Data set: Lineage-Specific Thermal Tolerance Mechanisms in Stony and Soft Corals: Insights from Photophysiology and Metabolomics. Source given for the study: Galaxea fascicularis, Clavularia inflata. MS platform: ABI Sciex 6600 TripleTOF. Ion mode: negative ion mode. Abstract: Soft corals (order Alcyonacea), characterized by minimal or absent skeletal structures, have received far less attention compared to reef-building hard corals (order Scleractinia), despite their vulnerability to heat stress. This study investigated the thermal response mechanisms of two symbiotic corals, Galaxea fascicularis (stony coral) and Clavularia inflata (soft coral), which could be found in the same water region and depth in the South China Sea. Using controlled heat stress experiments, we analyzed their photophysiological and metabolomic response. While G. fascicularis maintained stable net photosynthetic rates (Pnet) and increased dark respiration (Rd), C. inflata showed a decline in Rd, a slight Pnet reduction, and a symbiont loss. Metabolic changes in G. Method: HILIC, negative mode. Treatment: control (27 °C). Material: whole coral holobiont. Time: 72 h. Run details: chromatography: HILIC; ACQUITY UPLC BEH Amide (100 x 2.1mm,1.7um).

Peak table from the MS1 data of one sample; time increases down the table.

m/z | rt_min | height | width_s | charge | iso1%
576.752 | 6.82 | 1.9e3 | 4 | - | -
314.865 | 6.83 | 1.8e4 | 3 | - | -
259.839 | 6.83 | 1.6e4 | 4 | - | -
216.908 | 6.83 | 1.6e4 | 4 | - | -
196.924 | 6.83 | 1.5e4 | 4 | - | -
236.884 | 6.83 | 1.0e4 | 3 | - | -
330.842 | 6.83 | 9.8e3 | 3 | - | -
434.813 | 6.83 | 7.6e3 | 3 | - | -
178.950 | 6.83 | 5.7e3 | 4 | 1 | 11
316.862 | 6.83 | 4.6e3 | 3 | - | -
450.788 | 6.83 | 4.5e3 | 3 | - | -
179.883 | 6.83 | 4.0e3 | 4 | - | -
136.939 | 6.83 | 3.7e3 | 5 | - | -
232.875 | 6.83 | 3.5e3 | 3 | - | -
570.735 | 6.83 | 3.5e3 | 3 | - | -
554.759 | 6.83 | 3.4e3 | 3 | - | -
176.917 | 6.83 | 3.2e3 | 3 | - | -
690.681 | 6.83 | 3.0e3 | 3 | - | -
674.705 | 6.83 | 2.5e3 | 3 | - | -
152.917 | 6.83 | 2.4e3 | 4 | - | -
292.894 | 6.83 | 2.2e3 | 2 | - | -
175.937 | 6.83 | 2.1e3 | 5 | - | -
276.919 | 6.83 | 2.0e3 | 2 | - | -
195.927 | 6.83 | 1.9e3 | 4 | - | -
260.839 | 6.83 | 1.9e3 | 3 | - | -
98.956 | 6.84 | 3.7e4 | 4 | - | -
118.942 | 6.84 | 6.9e3 | 4 | - | -
97.960 | 6.84 | 6.4e3 | 4 | - | -
96.659 | 6.84 | 3.4e3 | 4 | - | -
174.937 | 6.85 | 3.5e4 | 5 | - | -
156.927 | 6.86 | 4.1e3 | 5 | - | -
176.933 | 6.86 | 3.3e3 | 5 | - | -
196.885 | 6.87 | 5.3e3 | 6 | - | -
606.073 | 6.88 | 9.7e3 | 4 | 1 | 18
358.837 | 6.88 | 5.6e3 | 4 | - | -
487.189 | 6.88 | 3.4e3 | 5 | - | -
380.820 | 6.88 | 3.0e3 | 2 | - | -
593.052 | 6.88 | 2.5e3 | 2 | - | -
218.944 | 6.88 | 2.3e3 | 3 | - | -
296.922 | 6.88 | 1.9e3 | 2 | - | -
